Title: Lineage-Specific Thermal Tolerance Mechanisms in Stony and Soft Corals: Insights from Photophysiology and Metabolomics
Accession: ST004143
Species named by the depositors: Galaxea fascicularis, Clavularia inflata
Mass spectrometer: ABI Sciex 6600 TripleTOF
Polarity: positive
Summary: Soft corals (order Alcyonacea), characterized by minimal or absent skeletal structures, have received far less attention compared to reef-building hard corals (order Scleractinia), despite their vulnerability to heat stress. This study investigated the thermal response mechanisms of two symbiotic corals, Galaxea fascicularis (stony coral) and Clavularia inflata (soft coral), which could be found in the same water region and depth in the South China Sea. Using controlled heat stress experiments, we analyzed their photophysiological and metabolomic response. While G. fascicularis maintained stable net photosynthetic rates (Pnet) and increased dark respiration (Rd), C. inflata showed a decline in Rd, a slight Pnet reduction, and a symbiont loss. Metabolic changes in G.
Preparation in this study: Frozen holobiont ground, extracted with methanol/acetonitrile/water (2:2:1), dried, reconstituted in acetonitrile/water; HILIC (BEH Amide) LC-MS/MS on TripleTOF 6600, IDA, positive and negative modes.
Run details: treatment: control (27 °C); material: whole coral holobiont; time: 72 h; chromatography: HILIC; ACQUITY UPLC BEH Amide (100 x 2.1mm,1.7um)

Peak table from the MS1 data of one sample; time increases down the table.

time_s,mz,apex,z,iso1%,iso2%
46,842.284,1.9e6,-,-,-
47,612.240,6.6e6,-,-,-
47,608.256,4.8e6,-,-,-
47,346.332,4.5e6,-,-,-
47,400.415,3.5e6,-,-,-
47,592.190,3.4e6,-,-,-
47,704.225,3.0e6,-,-,-
47,772.532,2.8e6,-,-,-
47,355.248,2.0e6,-,-,-
47,386.399,9.6e6,1,25,-
47,405.150,6.0e6,-,-,-
47,644.495,4.5e6,-,-,-
47,826.307,3.4e6,-,-,-
47,546.401,2.5e6,-,-,-
47,284.124,2.4e6,-,-,-
47,370.368,2.3e6,-,-,-
47,427.170,1.9e6,-,-,-
47,219.174,1.6e6,-,-,-
48,598.224,6.7e6,-,-,-
48,378.167,4.6e6,-,-,-
48,599.369,2.5e6,-,-,-
49,438.358,4.9e6,-,-,-
49,616.464,4.9e6,-,-,-
49,812.294,3.0e6,-,-,-
49,688.521,7.4e6,-,-,-
49,538.374,7.2e6,-,-,-
49,819.500,4.6e6,-,-,-
49,817.486,4.6e6,1,48,-
49,929.376,1.4e6,-,-,-
50,611.467,1.4e7,1,38,-
50,791.471,1.0e7,1,46,-
50,494.384,9.0e6,1,26,-
50,257.190,7.4e6,-,-,-
50,793.485,7.1e6,-,-,-
50,259.206,6.8e6,-,-,-
50,337.274,6.2e6,-,-,-
50,241.195,5.7e6,-,-,-
50,239.179,5.2e6,-,-,-
50,589.425,4.9e6,-,-,-
50,613.482,4.4e6,-,-,-
50,591.441,4.1e6,-,-,-
50,679.460,3.4e6,-,-,-
50,161.133,3.2e6,-,-,-
50,363.228,3.0e6,-,-,-
50,175.148,2.2e6,-,-,-
51,732.546,9.3e6,-,-,-
51,301.216,8.8e6,1,20,-
51,319.227,7.6e6,-,-,-
51,313.274,4.3e6,-,-,-
51,305.211,1.4e7,-,-,-
51,399.140,1.2e7,-,-,-
51,362.326,7.0e6,1,24,-
51,160.097,5.2e6,-,-,-
51,723.486,4.3e6,-,-,-
51,409.331,4.3e6,-,-,-
51,469.194,3.6e6,-,-,-
51,277.216,3.4e6,-,-,-
51,422.303,3.3e6,-,-,-
51,357.129,2.5e6,-,-,-
51,166.134,1.9e6,-,-,-
52,312.119,1.5e7,-,-,-
52,333.166,1.1e7,-,-,-
52,405.277,9.9e6,1,24,-
52,704.516,7.7e6,-,-,-
52,284.088,6.8e6,-,-,-
52,375.289,6.7e6,-,-,-
52,776.573,6.4e6,-,-,-
52,155.010,5.4e6,-,-,-
52,239.103,4.3e6,-,-,-
52,254.129,2.9e6,-,-,-
52,751.267,2.4e6,-,-,-
52,357.279,2.1e6,-,-,-
52,276.281,1.7e6,-,-,-
52,321.108,1.7e6,-,-,-
52,295.092,1.6e6,-,-,-
52,427.259,1.5e6,-,-,-
53,359.295,1.0e7,1,27,-
53,393.300,8.7e6,1,36,-
53,397.295,5.5e6,-,-,-
53,331.300,3.6e6,-,-,-
53,349.310,2.7e6,-,-,-
53,279.232,2.7e6,-,-,-
53,307.227,2.5e6,-,-,-
53,597.393,2.1e6,-,-,-
53,455.384,1.8e6,-,-,-
53,385.124,7.8e6,-,-,-
53,363.289,6.5e6,-,-,-
53,748.542,6.3e6,-,-,-
53,330.170,2.5e6,-,-,-
53,496.265,2.0e6,-,-,-
53,379.284,1.8e6,-,-,-
53,195.138,1.8e6,-,-,-
53,372.176,1.3e6,-,-,-
54,298.103,1.6e7,1,10,-
54,340.114,5.6e6,-,-,-
54,293.211,4.8e6,-,-,-
54,249.185,4.8e6,-,-,-
54,574.432,4.1e6,-,-,-
54,820.598,3.9e6,1,53,-
54,179.143,3.4e6,-,-,-
